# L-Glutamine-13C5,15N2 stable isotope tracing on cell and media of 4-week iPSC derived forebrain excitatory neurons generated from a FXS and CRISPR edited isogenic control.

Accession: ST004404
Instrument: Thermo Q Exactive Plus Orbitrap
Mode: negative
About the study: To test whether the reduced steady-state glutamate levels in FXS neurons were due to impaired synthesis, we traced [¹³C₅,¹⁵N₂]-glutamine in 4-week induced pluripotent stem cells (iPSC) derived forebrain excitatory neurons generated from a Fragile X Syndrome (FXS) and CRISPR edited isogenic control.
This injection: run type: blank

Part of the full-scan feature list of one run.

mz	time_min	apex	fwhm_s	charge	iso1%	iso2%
195.067	14.44	5.4e4	6	-	-	-
227.094	14.44	5.2e4	14	-	-	-
312.122	14.44	5.1e4	12	-	-	-
141.091	14.44	5.0e4	10	-	-	-
246.063	14.44	5.0e4	4	-	-	-
180.957	14.46	2.7e5	180	-	-	-
156.942	14.46	1.3e5	170	-	-	-
268.096	14.46	7.9e4	10	-	-	-
233.104	14.46	5.4e4	4	-	-	-
222.915	14.51	6.7e4	30	-	-	-
225.089	14.53	2.1e5	22	-	-	-
227.105	14.53	9.7e4	7	-	-	-
165.066	14.53	8.9e4	46	-	-	-
258.100	14.53	8.8e4	6	-	-	-
156.041	14.53	8.5e4	10	-	-	-
131.043	14.53	7.9e4	30	-	-	-
257.080	14.53	6.4e4	7	-	-	-
123.066	14.53	5.9e4	15	-	-	-
270.112	14.53	5.7e4	4	-	-	-
280.096	14.53	5.4e4	7	-	-	-
114.018	14.56	2.4e5	13	-	-	-
217.073	14.56	2.0e5	41	-	-	-
104.024	14.56	1.7e5	41	-	-	-
137.054	14.56	9.4e4	45	-	-	-
84.027	14.56	9.1e4	46	-	-	-
76.987	14.56	8.8e4	9	-	-	-
215.057	14.56	7.8e4	15	-	-	-
125.071	14.56	7.8e4	62	-	-	-
145.040	14.56	7.2e4	9	-	-	-
186.041	14.56	5.9e4	9	-	-	-
129.018	14.56	5.7e4	13	-	-	-
195.051	14.56	5.7e4	22	-	-	-
108.032	14.56	5.2e4	10	-	-	-
253.085	14.58	1.1e5	6	-	-	-
267.100	14.58	1.1e5	6	-	-	-
234.100	14.58	9.7e4	6	-	-	-
271.095	14.58	8.7e4	7	-	-	-
172.070	14.58	7.8e4	10	-	-	-
248.079	14.58	7.6e4	23	-	-	-
242.068	14.58	7.2e4	38	-	-	-
